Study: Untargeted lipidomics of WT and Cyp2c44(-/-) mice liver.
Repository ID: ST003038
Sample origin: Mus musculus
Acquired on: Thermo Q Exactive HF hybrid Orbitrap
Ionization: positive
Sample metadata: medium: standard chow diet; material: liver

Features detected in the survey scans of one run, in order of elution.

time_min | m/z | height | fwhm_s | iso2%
5.15 | 317.2475 | 2.4e6 | 6 | -
5.15 | 604.4422 | 1.9e6 | 7 | -
5.15 | 626.3675 | 1.8e6 | 6 | -
5.15 | 748.4411 | 1.0e6 | 13 | -
5.17 | 618.3945 | 8.8e6 | 4 | 8
5.17 | 636.3879 | 5.2e6 | 7 | 9
5.17 | 966.5195 | 4.7e6 | 13 | 17
5.17 | 622.3723 | 2.8e6 | 8 | -
5.17 | 484.3993 | 1.6e6 | 5 | -
5.17 | 934.5308 | 1.6e6 | 17 | 24
5.17 | 640.3810 | 1.4e6 | 6 | -
5.17 | 367.2606 | 1.3e6 | 8 | -
5.17 | 528.3907 | 1.2e6 | 6 | -
5.17 | 316.2846 | 1.1e6 | 5 | -
5.17 | 736.4409 | 1.1e6 | 9 | -
5.19 | 596.3556 | 9.7e6 | 4 | -
5.19 | 544.3363 | 5.9e6 | 3 | -
5.19 | 1043.7039 | 5.5e6 | 4 | -
5.19 | 402.3574 | 2.9e6 | 4 | -
5.19 | 650.4026 | 2.0e6 | 6 | -
5.19 | 560.3111 | 1.8e6 | 3 | -
5.19 | 560.4155 | 1.6e6 | 9 | -
5.20 | 610.3721 | 4.0e6 | 5 | -
5.20 | 372.2892 | 2.6e6 | 4 | -
5.20 | 634.3719 | 1.2e6 | 4 | -
5.24 | 500.1150 | 1.7e6 | 6 | -
5.24 | 300.9895 | 1.6e6 | 4 | -
5.24 | 568.3599 | 1.5e6 | 5 | -
5.25 | 493.5962 | 6.4e6 | 6 | -
5.25 | 499.1044 | 6.1e6 | 6 | -
5.25 | 1487.0004 | 5.7e6 | 4 | 34
5.25 | 478.3304 | 2.3e6 | 4 | -
5.25 | 247.9217 | 1.8e6 | 4 | -
5.25 | 494.5907 | 1.6e6 | 6 | -
5.25 | 248.1643 | 1.4e6 | 4 | -
5.26 | 496.1376 | 8.4e6 | 6 | -
5.26 | 426.3572 | 5.6e6 | 8 | -
5.26 | 247.9135 | 2.5e6 | 4 | -
5.28 | 496.2837 | 8.3e6 | 6 | -
5.28 | 492.3248 | 4.0e6 | 6 | -
